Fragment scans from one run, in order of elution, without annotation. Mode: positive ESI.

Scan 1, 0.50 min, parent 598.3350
98.0608 2
150.1262 4
168.1400 3
194.1534 28
211.1570 2
211.1820 3
212.1341 3
212.1633 100
320.1817 2
398.2387 6
580.3176 4
581.3463 2
598.3375 96

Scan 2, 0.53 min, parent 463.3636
88.1128 59
376.2602 11
463.3629 100

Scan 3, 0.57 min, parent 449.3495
74.0975 14
376.2610 13
431.3372 1
449.3485 100

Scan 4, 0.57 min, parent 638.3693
184.0746 2
208.1685 4
224.1624 18
234.1822 15
252.1955 100
263.1860 2
263.2444 2
360.2191 3
398.2397 5
399.2431 3
400.2437 2
410.1725 2
523.4727 7
638.3715 78

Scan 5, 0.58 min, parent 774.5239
398.2416 100
399.2453 99

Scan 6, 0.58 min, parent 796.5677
376.2581 23
398.2433 4
409.1601 30
410.1657 32
421.3169 100
796.5654 19

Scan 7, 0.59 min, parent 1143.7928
376.2589 61
393.2853 100
751.5106 42
768.5372 85
1143.7927 27

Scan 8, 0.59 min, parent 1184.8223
434.3125 100
809.5653 45
1184.8127 26

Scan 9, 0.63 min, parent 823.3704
409.1611 25
437.1922 100
448.3263 3
823.3676 48

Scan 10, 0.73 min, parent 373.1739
59.0630 76
223.1000 3
235.1502 3
271.9307 5
306.2088 3
320.2613 5
337.2788 3
337.2892 3
338.2191 3
338.2808 6
355.2193 4
356.1135 3
356.2494 10
373.1765 100

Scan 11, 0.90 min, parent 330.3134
91.0547 73
149.0227 100
205.0842 36
238.2541 6
239.0726 8
263.2005 8
281.2103 18
295.2200 7
295.2616 5
312.2298 4
313.1419 96
313.2371 8
313.2587 4
330.3149 63

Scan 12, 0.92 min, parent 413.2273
59.0623 25
115.0745 100
131.0796 16
147.1178 11
155.0848 8
157.1070 15
161.0926 9
173.0998 15
187.1150 9
229.1606 10
267.1790 9
377.2833 22
395.2963 69
413.2321 66

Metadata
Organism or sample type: Mus musculus
Study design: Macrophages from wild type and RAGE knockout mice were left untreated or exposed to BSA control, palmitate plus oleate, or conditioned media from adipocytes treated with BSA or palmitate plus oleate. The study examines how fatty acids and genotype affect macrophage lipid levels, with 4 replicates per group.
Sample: method: QTOF positive mode; genotype: wild type; material: macrophages
Data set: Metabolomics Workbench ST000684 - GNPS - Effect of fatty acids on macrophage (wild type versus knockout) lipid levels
